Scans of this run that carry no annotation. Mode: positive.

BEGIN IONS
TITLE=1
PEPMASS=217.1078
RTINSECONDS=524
216.169 221
217.106 999
217.257 54
217.427 100
END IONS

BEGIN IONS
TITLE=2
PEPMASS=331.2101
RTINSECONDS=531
149.028 189
149.062 760
151.103 107
204.079 93
209.094 66
273.182 50
289.147 52
290.160 87
295.223 57
315.138 207
316.117 55
329.167 68
329.199 50
331.211 999
END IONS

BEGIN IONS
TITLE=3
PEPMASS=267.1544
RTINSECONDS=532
249.153 74
267.152 999
END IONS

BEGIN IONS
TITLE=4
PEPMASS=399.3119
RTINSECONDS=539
299.168 137
337.099 999
338.100 234
339.123 165
343.222 93
394.905 77
397.299 169
END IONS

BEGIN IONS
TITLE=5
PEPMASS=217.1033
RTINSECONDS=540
198.124 251
217.104 999
END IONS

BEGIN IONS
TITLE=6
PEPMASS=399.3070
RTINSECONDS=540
181.041 103
261.106 31
337.068 82
338.102 104
381.311 70
396.303 38
399.306 999
END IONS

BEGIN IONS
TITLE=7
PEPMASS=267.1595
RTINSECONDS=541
149.085 105
165.122 110
191.091 59
231.137 99
232.068 133
265.143 93
267.157 999
END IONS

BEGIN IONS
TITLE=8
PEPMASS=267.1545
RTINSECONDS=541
135.074 174
135.112 154
173.100 114
251.178 149
265.139 75
267.157 999
END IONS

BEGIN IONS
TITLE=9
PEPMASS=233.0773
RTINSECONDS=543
232.068 24
232.114 30
233.079 999
233.153 66
END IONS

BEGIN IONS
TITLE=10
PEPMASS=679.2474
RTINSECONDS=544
336.993 11
337.102 438
338.107 94
339.115 22
365.136 999
366.135 200
367.138 26
663.441 12
END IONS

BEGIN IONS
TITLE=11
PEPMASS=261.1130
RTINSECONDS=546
243.165 999
END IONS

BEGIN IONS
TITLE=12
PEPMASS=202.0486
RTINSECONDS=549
132.102 239
156.969 95
202.047 999
END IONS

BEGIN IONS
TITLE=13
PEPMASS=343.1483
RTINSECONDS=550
105.034 175
162.973 75
163.078 999
164.048 95
164.080 168
223.091 96
277.179 67
284.270 83
327.225 37
341.250 71
END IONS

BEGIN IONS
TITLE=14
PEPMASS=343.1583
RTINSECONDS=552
105.026 39
106.034 109
149.037 60
163.076 999
164.078 170
190.913 58
215.034 55
221.129 49
280.819 88
281.045 61
341.167 66
341.259 139
END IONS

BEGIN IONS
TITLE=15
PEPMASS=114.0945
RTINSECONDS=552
114.032 189
114.073 244
114.094 999
114.406 53
END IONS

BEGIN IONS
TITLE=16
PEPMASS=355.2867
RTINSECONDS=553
143.832 487
184.887 653
190.904 576
248.898 371
310.288 435
337.207 627
337.276 525
353.185 999
END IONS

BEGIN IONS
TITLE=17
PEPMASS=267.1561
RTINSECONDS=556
254.067 999
END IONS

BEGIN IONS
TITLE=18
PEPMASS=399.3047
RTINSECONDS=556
184.893 62
230.050 100
244.115 33
337.059 61
337.093 158
397.322 73
399.301 999
END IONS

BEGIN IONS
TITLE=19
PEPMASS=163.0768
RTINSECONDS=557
105.035 130
163.076 999
END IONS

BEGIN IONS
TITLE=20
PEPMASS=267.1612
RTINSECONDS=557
127.155 802
155.093 999
206.091 606
227.175 651
231.069 409
250.138 924
END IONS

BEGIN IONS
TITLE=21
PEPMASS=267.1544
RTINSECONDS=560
161.140 165
179.070 118
226.085 100
232.963 55
267.153 999
END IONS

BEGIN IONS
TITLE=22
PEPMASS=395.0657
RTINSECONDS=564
159.110 193
241.198 274
328.092 101
337.039 137
337.098 999
337.923 78
338.101 386
393.301 84
END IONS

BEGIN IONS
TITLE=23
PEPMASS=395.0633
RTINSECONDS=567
173.101 126
195.122 96
226.887 101
337.046 69
337.096 999
338.097 181
339.151 46
351.398 83
359.160 64
377.323 80
393.208 71
393.265 28
END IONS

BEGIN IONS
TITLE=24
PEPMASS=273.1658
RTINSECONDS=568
150.125 58
205.085 178
225.143 217
273.163 999
END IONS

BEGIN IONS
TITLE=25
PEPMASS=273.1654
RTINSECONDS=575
147.003 943
229.094 721
271.247 999
END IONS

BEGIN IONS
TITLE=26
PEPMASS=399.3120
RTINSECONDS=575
327.204 130
330.968 463
337.109 999
342.075 341
343.163 447
346.165 317
365.318 284
379.313 301
397.278 723
END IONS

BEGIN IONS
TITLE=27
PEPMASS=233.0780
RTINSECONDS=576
231.065 46
233.080 999
END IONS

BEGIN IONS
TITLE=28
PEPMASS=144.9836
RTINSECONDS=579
103.952 101
121.929 57
121.967 999
122.045 17
131.959 75
144.980 567
END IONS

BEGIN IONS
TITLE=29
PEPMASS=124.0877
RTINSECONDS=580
123.957 62
124.043 39
124.090 999
END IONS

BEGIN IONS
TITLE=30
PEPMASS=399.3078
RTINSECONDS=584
203.058 86
313.084 67
336.755 151
337.104 715
338.098 200
352.868 62
363.278 95
366.729 50
397.034 80
399.308 999
END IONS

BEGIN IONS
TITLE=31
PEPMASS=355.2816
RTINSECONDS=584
217.098 99
237.089 87
353.186 39
353.322 89
355.284 999
END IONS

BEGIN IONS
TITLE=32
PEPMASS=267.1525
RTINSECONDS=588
167.106 827
178.921 655
206.169 878
209.128 775
231.048 810
231.127 999
END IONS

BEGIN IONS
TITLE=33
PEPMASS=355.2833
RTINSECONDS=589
184.890 49
200.018 55
217.076 39
222.055 53
231.048 59
239.067 65
241.036 80
297.043 64
315.023 90
353.342 62
355.284 999
END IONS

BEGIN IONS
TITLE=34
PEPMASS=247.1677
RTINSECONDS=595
80.951 111
90.973 89
124.020 87
124.086 999
125.090 147
125.916 39
165.111 101
189.085 93
191.121 120
205.158 36
206.139 86
230.172 96
END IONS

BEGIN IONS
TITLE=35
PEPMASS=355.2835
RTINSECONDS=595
158.959 41
184.891 80
216.918 49
218.883 84
218.927 192
226.944 56
254.051 67
286.798 105
353.256 112
355.282 999
END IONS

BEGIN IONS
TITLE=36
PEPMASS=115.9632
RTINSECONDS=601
88.932 935
102.949 548
110.936 999
113.958 790
END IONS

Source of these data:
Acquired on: maXis
Run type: blank
Method: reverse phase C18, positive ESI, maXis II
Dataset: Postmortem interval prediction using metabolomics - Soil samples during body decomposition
